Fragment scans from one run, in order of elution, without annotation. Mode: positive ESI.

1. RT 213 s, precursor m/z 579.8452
579.8444 <100.0%>
577.8699 <7.8%>
577.3646 <9.8%>
572.8373 <4.1%>
572.3402 <12.5%>
571.8367 <46.7%>
571.3351 <66.2%>
569.8605 <3.7%>
569.3599 <12.6%>
568.8547 <15.2%>
560.3397 <3.5%>
298.1716 <6.8%>
276.1549 <14.3%>
254.1430 <15.9%>
243.1529 <4.1%>
232.1287 <14.5%>
221.1385 <14.6%>
210.1173 <17.9%>
193.0472 <3.5%>
188.1039 <18.7%>
177.1115 <30.8%>
166.0882 <9.6%>
144.0770 <17.4%>
134.0891 <7.4%>
133.0853 <61.1%>
131.0690 <3.8%>
89.0586 <48.6%>
87.0427 <5.4%>

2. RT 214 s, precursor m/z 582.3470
580.3488 <22.2%>
579.8441 <27.6%>
579.3165 <12.6%>
572.3364 <5.1%>
571.8333 <14.8%>
571.3339 <18.5%>
265.1642 <12.9%>
254.1425 <5.4%>
243.1519 <19.6%>
232.1291 <6.4%>
221.1386 <44.3%>
210.1169 <7.4%>
199.1251 <33.2%>
188.1031 <6.2%>
178.1137 <5.8%>
177.1118 <79.1%>
175.0955 <6.5%>
155.0992 <24.0%>
146.0932 <5.0%>
134.0883 <4.8%>
133.0852 <100.0%>
131.0687 <6.3%>
124.0808 <7.7%>
117.0902 <5.1%>
102.0663 <6.5%>
89.0587 <80.2%>
87.0425 <8.8%>
80.0531 <6.9%>

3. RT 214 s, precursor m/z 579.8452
579.8430 <16.6%>
571.8342 <8.3%>
571.3306 <12.9%>
568.8569 <4.6%>
309.1885 <3.6%>
287.1793 <3.7%>
265.1647 <12.7%>
254.1430 <3.3%>
243.1510 <14.6%>
221.1389 <38.8%>
210.1161 <5.4%>
199.1259 <22.8%>
178.1167 <3.8%>
177.1118 <64.9%>
175.0968 <4.8%>
168.1076 <3.2%>
155.0987 <23.7%>
146.0934 <9.7%>
144.0774 <3.9%>
134.0894 <6.4%>
133.0853 <100.0%>
131.0698 <5.5%>
124.0807 <15.5%>
117.0898 <4.2%>
102.0672 <13.5%>
89.0587 <78.5%>
87.0426 <10.5%>
80.0545 <6.6%>

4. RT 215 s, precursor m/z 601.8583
601.8573 <100.0%>
599.8840 <12.1%>
599.3792 <11.5%>
594.3500 <10.2%>
593.8487 <35.0%>
593.3457 <59.6%>
591.8724 <3.9%>
591.3721 <12.5%>
590.8688 <17.5%>
582.3533 <6.8%>
320.1823 <3.7%>
298.1701 <7.2%>
276.1572 <12.2%>
265.1657 <4.7%>
254.1432 <14.3%>
232.1306 <13.8%>
221.1367 <9.3%>
210.1174 <8.9%>
188.1028 <11.8%>
178.1160 <3.9%>
177.1119 <33.7%>
175.0961 <3.5%>
166.0904 <12.4%>
144.0767 <13.5%>
134.0894 <6.7%>
133.0855 <63.5%>
131.0712 <4.4%>
89.0586 <55.1%>

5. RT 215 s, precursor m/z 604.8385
604.8389 <100.0%>
602.8608 <10.0%>
602.3574 <18.4%>
601.8582 <35.2%>
601.3276 <7.0%>
594.3470 <5.9%>
593.8491 <12.3%>
593.3469 <17.0%>
320.1800 <1.0%>
298.1689 <2.7%>
276.1575 <4.1%>
265.1647 <1.2%>
254.1432 <6.1%>
232.1300 <4.7%>
221.1369 <2.4%>
210.1171 <4.3%>
193.0495 <1.6%>
188.1030 <4.2%>
177.1119 <8.5%>
175.0975 <1.0%>
166.0897 <6.1%>
144.0768 <4.0%>
134.0889 <1.3%>
133.0852 <16.3%>
131.0681 <1.1%>
89.0589 <15.1%>
87.0432 <1.4%>

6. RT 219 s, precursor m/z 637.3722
637.3702 <22.3%>
635.3947 <13.8%>
634.8909 <11.5%>
298.1695 <8.3%>
283.1741 <5.1%>
276.1564 <15.8%>
265.1642 <11.7%>
254.1445 <20.3%>
243.1515 <8.0%>
232.1295 <21.6%>
221.1388 <22.3%>
219.1229 <4.5%>
210.1167 <26.2%>
199.1241 <8.2%>
188.1026 <23.3%>
177.1120 <56.2%>
175.0949 <5.6%>
166.0895 <20.2%>
155.0988 <5.5%>
144.0770 <12.5%>
134.0883 <6.9%>
133.0852 <100.0%>
131.0699 <4.8%>
124.0801 <4.7%>
117.0902 <5.6%>
90.0608 <4.7%>
89.0588 <82.0%>
87.0426 <7.8%>

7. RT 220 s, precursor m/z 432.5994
283.1746 <2.6%>
221.1389 <12.4%>
199.1254 <13.2%>
178.1152 <3.0%>
177.1119 <53.6%>
175.0961 <3.3%>
168.1059 <8.5%>
166.0897 <2.6%>
164.1038 <5.2%>
155.0989 <27.9%>
146.0936 <23.1%>
142.0908 <2.2%>
134.0890 <5.2%>
133.0853 <100.0%>
131.0699 <3.8%>
124.0804 <36.5%>
111.0724 <6.3%>
107.0694 <2.4%>
102.0667 <33.3%>
90.0621 <2.9%>
89.0586 <81.7%>
87.0427 <10.1%>
80.0536 <24.5%>

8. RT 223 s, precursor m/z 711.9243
711.9249 <100.0%>
709.9496 <18.1%>
709.4473 <27.0%>
704.4138 <5.2%>
703.9136 <15.2%>
703.4120 <17.9%>
701.9379 <2.8%>
701.4333 <7.0%>
700.9342 <9.2%>
681.4004 <1.5%>
375.1986 <1.5%>
276.1555 <1.7%>
265.1650 <2.5%>
254.1395 <3.0%>
232.1302 <2.6%>
221.1395 <5.2%>
210.1185 <2.0%>
188.1035 <4.6%>
178.1145 <1.8%>
177.1118 <18.3%>
175.0984 <1.8%>
166.0900 <7.1%>
155.0988 <1.7%>
144.0767 <9.6%>
133.0849 <29.0%>
117.0903 <1.6%>
89.0588 <23.5%>
87.0426 <3.3%>

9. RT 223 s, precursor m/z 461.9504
309.1903 <2.0%>
265.1635 <3.6%>
243.1521 <3.4%>
221.1387 <16.0%>
199.1254 <15.9%>
190.1187 <2.2%>
178.1155 <3.6%>
177.1120 <58.3%>
175.0971 <4.5%>
168.1070 <7.6%>
166.0901 <2.5%>
164.1038 <4.6%>
155.0990 <38.0%>
146.0937 <18.5%>
134.0892 <4.9%>
133.0855 <100.0%>
131.0694 <4.2%>
124.0800 <29.5%>
117.0903 <3.1%>
111.0721 <5.0%>
107.0700 <2.1%>
102.0669 <27.2%>
90.0619 <3.3%>
89.0588 <76.6%>
87.0428 <10.2%>
80.0536 <18.1%>

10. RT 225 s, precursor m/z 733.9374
733.9395 <100.0%>
731.9633 <18.7%>
731.4642 <26.0%>
726.9307 <2.2%>
726.4298 <7.2%>
725.9292 <11.5%>
725.4229 <16.1%>
723.9533 <4.5%>
723.4505 <7.3%>
722.9482 <10.1%>
309.1922 <1.9%>
276.1567 <1.8%>
265.1667 <2.2%>
232.1296 <3.4%>
221.1385 <7.2%>
188.1024 <3.1%>
178.1148 <2.1%>
177.1113 <17.0%>
166.0899 <5.8%>
146.0938 <2.4%>
144.0776 <7.2%>
134.0886 <2.1%>
133.0853 <31.7%>
131.0699 <2.0%>
124.0808 <2.2%>
102.0659 <1.9%>
89.0589 <22.8%>
87.0427 <3.1%>

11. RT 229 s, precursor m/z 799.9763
799.9745 <100.0%>
798.0032 <25.9%>
797.5004 <36.0%>
792.4682 <6.1%>
791.9656 <8.5%>
791.4657 <9.3%>
789.9973 <2.6%>
789.4825 <7.3%>
788.9855 <5.4%>
769.4475 <2.4%>
309.1936 <3.3%>
283.1768 <3.9%>
265.1625 <6.1%>
243.1501 <4.1%>
221.1388 <8.4%>
188.1040 <2.7%>
177.1125 <27.1%>
175.0941 <2.8%>
166.0890 <4.0%>
159.1025 <2.4%>
155.0979 <4.5%>
144.0769 <8.5%>
134.0887 <2.4%>
133.0854 <45.9%>
124.0803 <3.9%>
117.0898 <2.7%>
89.0588 <34.5%>
87.0426 <6.1%>

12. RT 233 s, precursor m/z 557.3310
555.3042 <3.9%>
309.1886 <4.9%>
265.1642 <10.5%>
254.1432 <7.9%>
243.1526 <14.3%>
232.1298 <8.6%>
221.1380 <34.8%>
210.1163 <17.2%>
199.1254 <21.5%>
190.1200 <5.1%>
188.1026 <24.1%>
178.1151 <5.0%>
177.1114 <69.3%>
175.0954 <3.9%>
168.1063 <8.9%>
166.0895 <23.3%>
155.0991 <24.7%>
146.0940 <14.5%>
144.0769 <14.8%>
134.0887 <5.8%>
133.0852 <100.0%>
131.0700 <6.6%>
124.0800 <21.6%>
117.0906 <6.8%>
102.0665 <18.7%>
89.0586 <88.6%>
87.0424 <12.2%>
80.0535 <10.5%>

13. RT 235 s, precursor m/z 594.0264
309.1901 <4.5%>
265.1641 <12.6%>
254.1424 <3.3%>
243.1498 <17.6%>
232.1286 <4.2%>
221.1374 <41.1%>
219.1210 <3.5%>
210.1158 <4.9%>
199.1245 <36.2%>
190.1190 <5.5%>
188.1024 <5.5%>
178.1141 <5.0%>
177.1112 <82.3%>
175.0942 <5.9%>
168.1060 <11.4%>
166.0894 <7.0%>
155.0983 <34.8%>
146.0930 <17.1%>
144.0757 <3.5%>
134.0884 <6.0%>
133.0848 <100.0%>
131.0691 <6.0%>
124.0796 <21.6%>
117.0896 <7.0%>
102.0665 <16.6%>
89.0584 <71.3%>
87.0428 <14.7%>
80.0535 <10.8%>

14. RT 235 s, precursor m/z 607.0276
309.1867 <5.8%>
276.1543 <4.8%>
265.1635 <12.7%>
254.1420 <5.8%>
243.1508 <17.3%>
232.1300 <7.2%>
221.1379 <42.1%>
210.1162 <8.7%>
199.1253 <27.8%>
190.1197 <5.2%>
188.1019 <12.0%>
178.1149 <4.8%>
177.1113 <79.7%>
175.0955 <6.7%>
168.1070 <7.6%>
166.0888 <10.1%>
155.0987 <31.2%>
146.0932 <15.7%>
144.0757 <9.3%>
134.0878 <5.9%>
133.0848 <100.0%>
131.0685 <7.2%>
124.0799 <20.8%>
117.0904 <7.4%>
102.0667 <16.9%>
89.0584 <76.3%>
87.0424 <12.5%>
80.0534 <14.1%>

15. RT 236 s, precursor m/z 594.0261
309.1864 <4.2%>
265.1630 <13.0%>
243.1504 <16.1%>
221.1372 <40.7%>
219.1188 <3.5%>
210.1151 <3.4%>
199.1241 <32.7%>
190.1191 <4.7%>
188.1027 <6.1%>
178.1130 <3.9%>
177.1107 <82.0%>
175.0951 <6.5%>
168.1064 <9.4%>
166.0879 <5.9%>
164.1044 <5.8%>
155.0981 <35.8%>
146.0927 <14.9%>
144.0768 <4.2%>
134.0879 <8.5%>
133.0844 <100.0%>
131.0687 <7.1%>
124.0795 <27.8%>
117.0901 <7.8%>
102.0663 <21.3%>
90.0623 <3.5%>
89.0581 <83.9%>
87.0427 <16.1%>
80.0533 <14.1%>

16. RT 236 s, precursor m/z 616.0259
614.3484 <15.2%>
614.0023 <12.3%>
309.1899 <5.4%>
287.1715 <5.6%>
276.1545 <7.1%>
265.1627 <14.5%>
254.1423 <13.4%>
243.1496 <12.3%>
232.1285 <16.5%>
221.1374 <30.7%>
210.1153 <14.3%>
199.1240 <21.4%>
188.1021 <23.1%>
177.1106 <70.1%>
175.0937 <7.9%>
166.0889 <21.1%>
155.0979 <17.3%>
146.0925 <12.9%>
144.0758 <19.2%>
134.0875 <5.8%>
133.0845 <100.0%>
131.0687 <7.1%>
124.0790 <15.4%>
117.0891 <7.5%>
102.0659 <13.6%>
89.0582 <79.7%>
87.0426 <10.2%>
80.0535 <7.0%>

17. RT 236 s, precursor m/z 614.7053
609.0123 <6.5%>
608.6838 <5.2%>
287.1699 <8.0%>
276.1538 <6.8%>
265.1632 <13.0%>
254.1425 <11.5%>
243.1489 <17.6%>
232.1279 <19.9%>
221.1376 <33.9%>
210.1156 <20.1%>
199.1234 <19.1%>
188.1023 <23.5%>
178.1149 <6.4%>
177.1108 <72.7%>
168.1072 <8.9%>
166.0890 <23.8%>
155.0980 <19.2%>
146.0925 <15.9%>
144.0754 <21.8%>
134.0881 <7.8%>
133.0846 <100.0%>
131.0688 <6.7%>
124.0798 <18.2%>
117.0883 <5.4%>
102.0660 <15.9%>
89.0582 <84.9%>
87.0422 <11.6%>
80.0528 <11.6%>

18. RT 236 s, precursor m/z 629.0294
629.0258 <60.3%>
627.3752 <10.9%>
624.0236 <8.6%>
623.6930 <20.4%>
623.3572 <13.5%>
621.7028 <9.2%>
309.1894 <9.4%>
276.1534 <8.6%>
265.1629 <11.9%>
254.1407 <17.2%>
243.1501 <13.9%>
232.1279 <22.1%>
221.1361 <33.8%>
210.1153 <18.8%>
199.1253 <14.6%>
188.1013 <26.7%>
177.1102 <69.3%>
166.0889 <23.4%>
155.0980 <14.2%>
146.0928 <12.7%>
144.0760 <25.0%>
134.0878 <9.0%>
133.0844 <100.0%>
124.0792 <12.4%>
117.0889 <8.3%>
102.0664 <13.1%>
89.0583 <84.2%>
87.0426 <11.2%>

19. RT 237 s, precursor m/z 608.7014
309.1873 <6.1%>
265.1638 <15.8%>
243.1501 <16.9%>
232.1294 <4.3%>
221.1371 <43.8%>
219.1214 <4.0%>
210.1143 <4.1%>
199.1246 <38.6%>
190.1183 <5.9%>
188.1017 <4.7%>
178.1148 <5.9%>
177.1111 <82.9%>
175.0958 <5.4%>
168.1058 <8.1%>
166.0887 <4.3%>
164.1030 <4.4%>
155.0982 <34.2%>
146.0927 <17.9%>
144.0765 <5.5%>
134.0878 <8.2%>
133.0847 <100.0%>
131.0686 <9.0%>
124.0797 <21.2%>
117.0894 <6.3%>
102.0667 <20.7%>
89.0583 <72.2%>
87.0423 <11.8%>
80.0535 <9.6%>

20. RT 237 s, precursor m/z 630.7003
629.0245 <25.2%>
628.6800 <12.8%>
623.6909 <8.1%>
623.3546 <6.8%>
276.1540 <8.1%>
265.1636 <13.3%>
254.1426 <11.1%>
243.1511 <17.1%>
232.1283 <14.1%>
221.1372 <29.0%>
210.1156 <18.0%>
199.1244 <16.7%>
188.1022 <25.6%>
178.1143 <5.5%>
177.1110 <73.9%>
168.1050 <6.7%>
166.0892 <25.2%>
155.0979 <16.0%>
146.0929 <12.2%>
144.0753 <14.2%>
133.0846 <100.0%>
131.0695 <7.4%>
124.0801 <13.9%>
117.0898 <7.7%>
102.0660 <13.0%>
89.0583 <80.2%>
87.0423 <11.6%>
80.0532 <7.2%>

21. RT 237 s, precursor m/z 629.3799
627.3749 <7.4%>
623.6930 <8.4%>
623.3625 <7.0%>
309.1872 <6.7%>
276.1548 <7.7%>
265.1643 <13.9%>
254.1409 <13.3%>
243.1493 <13.5%>
232.1289 <17.0%>
221.1372 <35.4%>
210.1158 <15.9%>
199.1244 <16.5%>
188.1026 <18.6%>
177.1105 <69.7%>
175.0950 <6.1%>
168.1060 <11.6%>
166.0889 <26.5%>
155.0980 <17.3%>
146.0936 <10.4%>
144.0760 <22.8%>
134.0874 <6.6%>
133.0849 <100.0%>
131.0683 <7.4%>
124.0796 <20.3%>
117.0902 <6.5%>
102.0669 <10.7%>
89.0582 <73.1%>
87.0426 <12.7%>

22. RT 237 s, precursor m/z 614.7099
309.1904 <5.4%>
276.1538 <6.2%>
265.1596 <11.3%>
254.1411 <14.8%>
243.1487 <21.0%>
232.1292 <11.2%>
221.1373 <32.4%>
210.1151 <19.1%>
199.1248 <22.1%>
190.1185 <7.4%>
188.1019 <22.4%>
178.1143 <6.5%>
177.1113 <73.1%>
175.0943 <7.2%>
168.1052 <8.0%>
166.0889 <26.2%>
155.0978 <15.9%>
146.0923 <12.1%>
144.0774 <14.9%>
134.0896 <5.7%>
133.0847 <100.0%>
131.0691 <6.7%>
124.0793 <18.7%>
117.0902 <10.6%>
102.0661 <14.4%>
89.0582 <94.3%>
87.0429 <14.7%>
80.0533 <8.6%>

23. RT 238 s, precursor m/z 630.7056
629.0303 <14.9%>
437.2309 <4.6%>
353.2116 <5.3%>
298.1677 <4.8%>
276.1533 <7.0%>
265.1644 <10.2%>
254.1419 <12.1%>
243.1515 <20.7%>
232.1302 <14.7%>
221.1385 <31.1%>
210.1159 <16.9%>
199.1244 <22.3%>
188.1022 <24.5%>
177.1116 <70.6%>
168.1078 <10.1%>
166.0891 <12.2%>
155.0986 <20.3%>
146.0935 <12.6%>
144.0764 <17.7%>
134.0878 <7.4%>
133.0850 <100.0%>
131.0690 <5.1%>
124.0797 <14.3%>
117.0888 <8.6%>
102.0671 <13.4%>
89.0585 <79.6%>
87.0431 <13.7%>
80.0538 <7.2%>

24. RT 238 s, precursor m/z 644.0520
642.3904 <10.1%>
642.0633 <8.5%>
638.7079 <6.8%>
638.3661 <7.8%>
638.0363 <7.9%>
636.3818 <8.2%>
265.1632 <13.7%>
254.1433 <15.7%>
243.1497 <13.6%>
232.1295 <16.5%>
221.1376 <32.5%>
210.1171 <19.2%>
199.1230 <14.8%>
188.1030 <15.7%>
177.1115 <72.3%>
175.0953 <6.9%>
168.1068 <7.5%>
166.0900 <20.4%>
155.0985 <16.2%>
146.0934 <10.7%>
144.0771 <15.6%>
133.0851 <100.0%>
131.0697 <8.1%>
124.0799 <14.6%>
117.0897 <10.6%>
102.0668 <12.0%>
89.0586 <73.9%>
87.0424 <12.0%>

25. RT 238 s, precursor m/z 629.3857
623.6927 <7.1%>
309.1899 <7.3%>
287.1660 <6.2%>
276.1542 <9.3%>
265.1643 <11.7%>
254.1426 <10.0%>
243.1506 <22.9%>
232.1290 <16.8%>
221.1371 <35.9%>
210.1156 <15.3%>
199.1259 <24.2%>
190.1206 <5.2%>
188.1026 <18.4%>
177.1115 <75.9%>
175.0958 <7.3%>
168.1060 <6.8%>
166.0895 <25.9%>
155.0987 <15.7%>
146.0927 <10.6%>
144.0774 <13.5%>
133.0851 <100.0%>
131.0690 <6.1%>
124.0799 <14.0%>
117.0897 <6.1%>
102.0673 <15.2%>
89.0584 <79.2%>
87.0425 <14.1%>
80.0539 <7.3%>

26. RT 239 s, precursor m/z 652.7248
309.1900 <7.8%>
287.1744 <5.0%>
276.1538 <4.6%>
265.1631 <18.7%>
254.1414 <5.5%>
243.1519 <21.8%>
232.1297 <8.4%>
221.1378 <42.2%>
210.1153 <6.8%>
199.1246 <26.8%>
190.1209 <4.2%>
188.1027 <7.9%>
178.1140 <5.9%>
177.1119 <72.0%>
175.0956 <7.1%>
168.1070 <10.2%>
166.0909 <8.9%>
155.0991 <24.0%>
146.0939 <9.8%>
144.0773 <7.7%>
133.0856 <100.0%>
131.0698 <5.2%>
124.0804 <18.2%>
117.0891 <9.0%>
102.0669 <14.9%>
89.0585 <75.3%>
87.0430 <12.3%>
80.0536 <10.0%>

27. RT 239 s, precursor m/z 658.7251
658.7183 <26.0%>
657.0685 <10.1%>
656.7344 <8.4%>
653.0452 <9.1%>
652.7128 <8.3%>
651.0583 <6.5%>
309.1922 <8.5%>
276.1565 <9.1%>
265.1649 <16.1%>
254.1423 <15.3%>
243.1511 <18.5%>
232.1306 <16.9%>
221.1383 <28.7%>
210.1172 <20.1%>
199.1258 <20.6%>
190.1193 <6.5%>
188.1049 <17.7%>
177.1119 <65.5%>
166.0899 <23.6%>
155.0990 <13.0%>
146.0942 <11.2%>
144.0777 <20.5%>
133.0851 <100.0%>
124.0792 <11.5%>
117.0908 <7.7%>
102.0680 <10.3%>
89.0585 <94.7%>
87.0424 <13.8%>

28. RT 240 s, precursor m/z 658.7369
657.0759 <7.5%>
653.0440 <5.8%>
652.7050 <6.2%>
353.2168 <6.1%>
276.1552 <7.8%>
265.1648 <11.6%>
254.1427 <10.1%>
243.1498 <10.9%>
232.1289 <17.8%>
221.1376 <32.8%>
210.1158 <18.4%>
199.1244 <12.5%>
188.1032 <16.9%>
177.1117 <70.7%>
168.1071 <5.5%>
166.0893 <21.6%>
155.0983 <14.1%>
146.0949 <10.5%>
144.0781 <18.1%>
134.0882 <7.3%>
133.0856 <100.0%>
131.0685 <11.3%>
124.0792 <10.9%>
117.0910 <7.6%>
102.0672 <11.5%>
89.0586 <80.4%>
87.0427 <7.8%>
80.0534 <7.1%>

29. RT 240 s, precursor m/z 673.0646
673.0604 <41.3%>
671.4056 <13.2%>
668.0556 <9.7%>
667.3807 <8.2%>
665.7225 <7.1%>
298.1655 <6.1%>
287.1688 <5.7%>
265.1605 <10.2%>
254.1412 <10.5%>
243.1494 <12.0%>
232.1300 <14.8%>
221.1395 <38.3%>
210.1148 <9.1%>
199.1231 <15.6%>
188.1036 <16.9%>
178.1143 <5.8%>
177.1116 <42.7%>
175.0950 <6.5%>
168.1089 <6.6%>
166.0905 <13.1%>
155.0987 <6.6%>
146.0942 <12.1%>
144.0769 <13.2%>
133.0851 <100.0%>
124.0797 <16.4%>
102.0672 <11.0%>
89.0586 <56.7%>
87.0427 <5.9%>

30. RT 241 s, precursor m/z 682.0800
680.4093 <4.4%>
309.1892 <7.0%>
287.1777 <5.6%>
265.1639 <20.8%>
254.1442 <5.4%>
243.1531 <16.7%>
232.1303 <4.6%>
221.1383 <41.8%>
210.1174 <6.9%>
199.1258 <25.1%>
190.1166 <4.9%>
188.1046 <6.5%>
177.1115 <72.4%>
175.0963 <6.1%>
168.1060 <5.8%>
166.0888 <6.8%>
155.0985 <23.8%>
146.0932 <11.5%>
144.0756 <4.6%>
134.0889 <4.8%>
133.0853 <100.0%>
131.0694 <6.7%>
124.0803 <15.9%>
117.0893 <14.4%>
102.0676 <14.5%>
89.0589 <64.5%>
87.0425 <14.5%>
80.0540 <6.7%>

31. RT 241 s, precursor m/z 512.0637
265.1646 <6.4%>
254.1454 <3.4%>
243.1524 <5.9%>
221.1380 <18.1%>
210.1165 <8.0%>
199.1243 <15.3%>
188.1025 <6.2%>
178.1170 <5.5%>
177.1118 <53.4%>
175.0939 <4.9%>
168.1061 <12.0%>
166.0888 <9.3%>
164.1044 <3.4%>
155.0979 <28.2%>
146.0934 <16.7%>
144.0764 <4.9%>
134.0873 <6.8%>
133.0856 <100.0%>
131.0699 <4.3%>
124.0802 <40.9%>
117.0882 <3.4%>
113.0577 <3.3%>
111.0727 <4.8%>
102.0671 <29.9%>
90.0621 <5.1%>
89.0584 <80.6%>
87.0429 <15.5%>
80.0539 <19.0%>

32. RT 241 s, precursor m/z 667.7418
441.2647 <5.6%>
283.1727 <5.3%>
265.1642 <18.8%>
243.1508 <24.4%>
235.8192 <5.6%>
232.1286 <7.6%>
221.1383 <46.2%>
212.1320 <4.5%>
199.1240 <32.2%>
188.1047 <4.8%>
177.1118 <80.3%>
175.0959 <5.1%>
168.1072 <12.3%>
166.0899 <7.1%>
164.1052 <5.8%>
155.0983 <19.2%>
146.0948 <9.4%>
144.0769 <5.9%>
134.0871 <10.7%>
133.0856 <100.0%>
131.0670 <6.7%>
124.0804 <22.9%>
117.0889 <12.4%>
102.0665 <19.0%>
90.0618 <7.6%>
89.0590 <87.0%>
87.0419 <22.3%>
80.0540 <9.4%>

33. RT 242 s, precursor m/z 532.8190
525.2896 <6.6%>
309.1813 <4.1%>
283.1778 <3.6%>
276.1583 <4.2%>
265.1620 <7.3%>
254.1437 <5.5%>
243.1509 <8.8%>
232.1300 <5.7%>
221.1373 <20.3%>
219.1232 <4.2%>
199.1263 <23.6%>
188.1032 <11.6%>
177.1119 <64.1%>
175.0933 <9.2%>
168.1059 <8.6%>
166.0880 <15.1%>
155.0996 <26.4%>
146.0937 <18.6%>
144.0767 <13.3%>
134.0904 <5.2%>
133.0851 <100.0%>
124.0804 <38.2%>
117.0894 <5.3%>
111.0711 <5.9%>
102.0668 <25.0%>
89.0588 <91.3%>
87.0426 <21.0%>
80.0528 <18.6%>

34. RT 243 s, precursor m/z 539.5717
437.2361 <5.4%>
393.2107 <4.3%>
309.1878 <5.0%>
243.1496 <7.4%>
239.1456 <4.9%>
236.1263 <4.1%>
232.1298 <9.9%>
221.1400 <24.1%>
210.1149 <9.6%>
199.1273 <13.7%>
188.1018 <13.4%>
177.1118 <74.2%>
168.1071 <12.4%>
166.0891 <16.4%>
159.0989 <4.9%>
155.0977 <25.6%>
146.0933 <22.7%>
144.0768 <12.3%>
134.0877 <3.8%>
133.0853 <100.0%>
131.0691 <11.0%>
124.0803 <30.3%>
117.0894 <6.1%>
107.0683 <5.9%>
102.0667 <28.0%>
89.0585 <84.5%>
87.0427 <17.1%>
80.0536 <10.7%>

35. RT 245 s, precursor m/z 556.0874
283.1753 <4.4%>
265.1659 <6.2%>
254.1438 <5.9%>
243.1518 <5.6%>
232.1315 <7.3%>
221.1392 <26.4%>
210.1151 <14.4%>
199.1263 <14.7%>
190.1201 <7.0%>
188.1048 <15.6%>
178.1174 <4.8%>
177.1121 <50.9%>
175.0963 <5.3%>
168.1064 <16.0%>
166.0905 <7.6%>
164.1031 <8.0%>
155.1006 <33.0%>
146.0926 <21.7%>
144.0766 <5.2%>
134.0901 <4.6%>
133.0857 <100.0%>
131.0675 <5.0%>
124.0796 <29.2%>
102.0669 <23.7%>
90.0633 <5.9%>
89.0589 <68.0%>
87.0428 <16.0%>
80.0534 <14.0%>

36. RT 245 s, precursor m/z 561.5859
349.1808 <6.0%>
309.1898 <7.2%>
287.1760 <5.5%>
283.1777 <5.8%>
276.1540 <8.1%>
265.1643 <8.4%>
254.1403 <11.7%>
243.1412 <6.8%>
237.1411 <7.6%>
221.1345 <17.4%>
210.1153 <9.2%>
199.1231 <13.7%>
190.1238 <6.7%>
188.1031 <22.5%>
177.1126 <74.2%>
175.0947 <5.1%>
168.1066 <11.2%>
166.0918 <29.6%>
155.0982 <24.1%>
146.0927 <16.0%>
144.0770 <22.3%>
133.0852 <100.0%>
131.0698 <6.2%>
124.0804 <29.7%>
102.0656 <16.7%>
89.0582 <66.2%>
87.0423 <22.1%>
80.0543 <5.3%>

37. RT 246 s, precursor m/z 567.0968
283.1802 <4.7%>
265.1646 <10.6%>
254.1424 <9.2%>
243.1548 <7.1%>
242.1538 <5.0%>
232.1336 <9.4%>
221.1365 <15.6%>
210.1158 <6.6%>
208.1332 <6.4%>
199.1256 <29.2%>
188.1017 <15.0%>
177.1124 <65.4%>
175.0882 <5.9%>
168.0988 <7.2%>
166.0893 <6.4%>
164.1045 <5.6%>
161.0709 <4.7%>
155.0998 <27.2%>
146.0937 <12.3%>
144.0740 <9.4%>
133.0855 <100.0%>
131.0694 <7.3%>
124.0803 <38.5%>
117.0921 <8.6%>
102.0669 <37.2%>
89.0590 <70.3%>
87.0417 <27.8%>
80.0533 <13.4%>

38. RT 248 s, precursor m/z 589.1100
586.6486 <10.6%>
527.2111 <11.6%>
523.0256 <16.1%>
444.1628 <10.8%>
437.2381 <13.9%>
277.8119 <12.6%>
265.1670 <10.6%>
254.1408 <11.6%>
221.1421 <28.5%>
210.1163 <9.8%>
199.1263 <32.0%>
190.1253 <10.8%>
188.0991 <10.3%>
177.1111 <100.0%>
168.1094 <14.1%>
166.0903 <12.1%>
164.0972 <14.1%>
155.1006 <21.2%>
146.0928 <28.5%>
144.0775 <9.1%>
133.0852 <83.9%>
131.0674 <20.4%>
124.0813 <37.0%>
102.0668 <60.7%>
97.0616 <9.1%>
95.0888 <9.8%>
89.0573 <58.7%>
87.0416 <12.3%>

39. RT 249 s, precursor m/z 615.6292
613.6605 <10.4%>
613.3206 <10.7%>
562.7637 <10.1%>
520.6456 <14.8%>
397.2457 <10.7%>
351.9554 <10.1%>
338.8648 <10.9%>
309.1848 <13.6%>
267.7970 <10.4%>
245.9359 <18.9%>
222.1397 <10.1%>
221.1374 <17.7%>
203.1295 <11.2%>
190.1150 <22.2%>
188.1029 <38.2%>
185.1165 <11.8%>
177.1122 <65.7%>
175.0950 <12.4%>
166.0900 <18.0%>
155.0968 <17.5%>
144.0789 <10.7%>
133.0845 <100.0%>
125.9934 <16.6%>
124.0804 <22.2%>
117.0505 <9.8%>
102.0680 <29.9%>
89.0583 <69.8%>
87.0415 <16.9%>

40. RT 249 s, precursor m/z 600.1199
598.6018 <12.4%>
598.2733 <10.7%>
580.5592 <12.1%>
346.3759 <14.4%>
313.7012 <10.4%>
298.9904 <9.5%>
297.1522 <10.7%>
261.1345 <9.5%>
232.1249 <18.2%>
221.1406 <26.8%>
221.1170 <18.4%>
210.1111 <10.4%>
199.1232 <52.1%>
199.0666 <10.7%>
195.0950 <10.4%>
188.1015 <9.8%>
184.1102 <10.9%>
179.1153 <10.1%>
177.1121 <64.6%>
175.1019 <13.0%>
164.1075 <9.8%>
155.0990 <25.4%>
133.0853 <79.8%>
124.0796 <20.8%>
102.0700 <9.8%>
89.1102 <10.1%>
89.0582 <100.0%>
80.0530 <19.3%>

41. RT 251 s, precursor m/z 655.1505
652.6441 <9.5%>
635.8144 <8.8%>
551.7965 <12.0%>
476.2872 <8.8%>
413.2383 <9.8%>
329.8739 <10.3%>
309.8713 <10.5%>
279.8535 <16.8%>
258.1520 <9.8%>
243.1473 <13.3%>
221.1380 <11.8%>
212.1291 <37.4%>
210.1164 <15.5%>
199.1204 <19.3%>
178.1153 <20.6%>
177.1137 <59.4%>
168.1049 <12.3%>
155.1051 <16.3%>
146.0913 <13.5%>
135.1054 <10.8%>
134.0830 <15.8%>
133.0855 <86.0%>
124.0809 <18.0%>
102.0704 <11.8%>
90.0633 <8.3%>
89.0583 <100.0%>
87.0412 <34.3%>
80.0533 <18.5%>

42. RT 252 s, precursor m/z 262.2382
262.2395 <100.0%>
259.0113 <5.5%>
255.1314 <10.6%>
248.1228 <11.3%>
244.1612 <12.3%>
239.1182 <11.3%>
235.0721 <7.5%>
230.0340 <14.0%>
224.1047 <14.3%>
217.1210 <9.9%>
214.2146 <20.1%>
200.2077 <7.5%>
200.0447 <9.2%>
189.0374 <6.1%>
151.1509 <6.1%>
147.0637 <10.9%>
146.9967 <10.2%>
118.0849 <17.4%>

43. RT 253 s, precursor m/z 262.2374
262.2395 <100.0%>
255.0987 <7.8%>
248.1175 <17.7%>
234.0811 <4.7%>
226.1210 <9.1%>
221.1031 <8.6%>
220.0955 <8.6%>
215.2188 <8.6%>
214.2173 <43.8%>
213.0426 <4.7%>
205.1966 <7.5%>
205.0389 <6.9%>
187.1438 <7.8%>
172.9486 <8.9%>
155.0813 <9.1%>
132.1021 <7.2%>
122.9181 <5.5%>
122.0843 <5.5%>
85.0979 <7.8%>

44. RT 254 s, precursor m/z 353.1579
353.1532 <100.0%>
351.2906 <5.3%>
351.2094 <8.3%>
334.0401 <9.6%>
309.0891 <7.0%>
306.1535 <4.3%>
294.1266 <4.5%>
293.9704 <4.5%>
293.1302 <14.7%>
265.1395 <8.3%>
235.1282 <17.4%>
234.9979 <6.1%>
231.1457 <5.6%>
211.1326 <7.2%>
201.0459 <4.8%>
183.0747 <6.4%>
175.1135 <16.0%>
173.0945 <7.5%>
169.1044 <4.8%>
167.0020 <7.2%>
157.0974 <5.3%>
151.1363 <5.1%>
136.0143 <7.0%>
117.0679 <6.1%>

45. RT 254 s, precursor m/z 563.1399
533.8007 <11.0%>
532.0250 <13.5%>
521.5605 <12.3%>
511.2953 <13.9%>
471.7746 <10.3%>
419.2382 <11.9%>
359.8439 <10.0%>
332.1674 <10.3%>
325.1321 <13.2%>
315.1555 <11.6%>
272.8244 <10.6%>
243.1515 <15.2%>
236.1260 <11.3%>
221.1423 <18.7%>
193.0488 <32.9%>
177.1130 <16.5%>
168.1078 <31.0%>
166.0961 <22.3%>
155.0926 <15.8%>
146.0932 <19.0%>
143.0931 <12.6%>
136.1057 <13.5%>
133.0833 <77.1%>
124.0809 <9.7%>
117.0921 <14.5%>
102.0666 <44.8%>
89.0582 <100.0%>
87.0428 <20.3%>

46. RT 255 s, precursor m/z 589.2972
569.2852 <12.7%>
467.2430 <19.5%>
466.2248 <34.4%>
465.2244 <45.5%>
464.2141 <30.0%>
349.1760 <15.5%>
348.6916 <11.8%>
346.1856 <24.8%>
326.9308 <12.7%>
302.1685 <20.4%>
285.8429 <12.1%>
276.1581 <20.7%>
265.1438 <11.5%>
253.1352 <13.6%>
232.1308 <17.3%>
221.1343 <14.6%>
192.1026 <14.2%>
189.1706 <14.9%>
177.1110 <24.1%>
149.0275 <14.2%>
146.0949 <25.4%>
133.0847 <75.2%>
124.0808 <17.0%>
122.0636 <11.1%>
117.0922 <17.7%>
102.0680 <17.7%>
89.0586 <100.0%>
80.0540 <11.8%>

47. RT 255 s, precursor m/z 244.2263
244.2235 <75.4%>
228.2303 <12.9%>
227.2230 <53.4%>
226.2176 <100.0%>
217.0526 <14.1%>
211.0689 <17.2%>
201.0175 <16.6%>
176.9840 <19.6%>
172.1158 <13.5%>
137.1215 <17.8%>
137.0593 <18.4%>
124.0822 <11.0%>

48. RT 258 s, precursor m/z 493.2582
493.2577 <100.0%>
491.2762 <4.3%>
491.1645 <5.3%>
452.0544 <7.1%>
448.1499 <4.8%>
437.1908 <5.1%>
432.1326 <4.4%>
409.1176 <4.3%>
387.9764 <4.9%>
378.9856 <6.1%>
355.2320 <5.3%>
347.1373 <7.0%>
289.0821 <4.8%>
235.1314 <10.9%>
232.1318 <5.6%>
221.1345 <7.1%>
218.0820 <4.3%>
212.9535 <5.1%>
206.9854 <4.4%>
161.0112 <5.6%>
159.0994 <4.3%>
154.9347 <6.3%>
121.0989 <4.9%>
117.9993 <4.4%>
113.9664 <4.8%>
90.8858 <5.8%>
89.0581 <14.6%>
87.0466 <4.9%>

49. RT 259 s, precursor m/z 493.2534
493.2561 <100.0%>
491.2314 <7.6%>
473.1707 <12.7%>
467.0482 <7.3%>
445.2031 <9.6%>
431.2746 <7.3%>
415.2261 <8.0%>
403.1677 <8.3%>
389.8189 <13.7%>
378.9254 <9.9%>
371.0828 <8.0%>
369.0883 <10.5%>
317.1309 <7.3%>
293.1271 <7.0%>
281.0019 <7.0%>
254.0331 <10.5%>
233.2254 <9.6%>
197.1121 <7.0%>
196.0245 <8.3%>
193.0510 <12.4%>
176.1125 <8.3%>
175.0812 <10.2%>
155.1017 <7.0%>
148.1008 <12.4%>
131.0837 <8.6%>
124.0809 <9.6%>
90.0631 <8.9%>
89.0597 <17.5%>

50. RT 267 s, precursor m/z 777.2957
777.2907 <100.0%>
773.9085 <6.2%>
773.3417 <8.1%>
757.2684 <6.0%>
752.1909 <10.0%>
681.3738 <6.0%>
658.5903 <9.8%>
576.1558 <6.2%>
508.0533 <6.0%>
481.0197 <10.5%>
447.2453 <6.0%>
441.2700 <6.7%>
429.1329 <6.5%>
419.2244 <6.7%>
407.9939 <6.0%>
385.0973 <9.1%>
373.1932 <6.2%>
309.6980 <7.4%>
307.0457 <8.6%>
270.2459 <6.2%>
255.1881 <8.9%>
232.0861 <6.2%>
219.0673 <9.8%>
193.0479 <9.3%>
175.0921 <8.1%>
172.9558 <6.5%>
131.0841 <7.9%>
87.0429 <8.1%>

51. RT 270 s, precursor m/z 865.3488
865.3483 <100.0%>
863.4276 <10.0%>
862.3825 <13.2%>
861.3943 <7.2%>
798.3567 <6.3%>
769.4271 <6.5%>
761.5864 <6.3%>
736.7915 <5.8%>
735.2141 <6.3%>
709.8727 <6.0%>
697.2094 <6.5%>
641.4485 <7.7%>
616.7848 <7.7%>
507.2735 <15.1%>
495.2032 <6.5%>
404.1648 <7.0%>
391.1898 <6.7%>
386.0813 <6.0%>
384.0508 <8.4%>
344.2190 <6.3%>
297.0965 <6.3%>
283.1228 <7.2%>
260.0558 <6.0%>
245.0058 <6.3%>
216.0230 <6.5%>
193.0489 <8.4%>
143.0847 <7.9%>
133.0806 <7.0%>

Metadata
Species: Homo sapiens
MS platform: maXis
Study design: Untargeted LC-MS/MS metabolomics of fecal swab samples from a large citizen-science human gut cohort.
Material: feces
Clinical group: healthy
Extract: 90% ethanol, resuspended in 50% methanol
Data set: AmericanGut3K dataset
Accession: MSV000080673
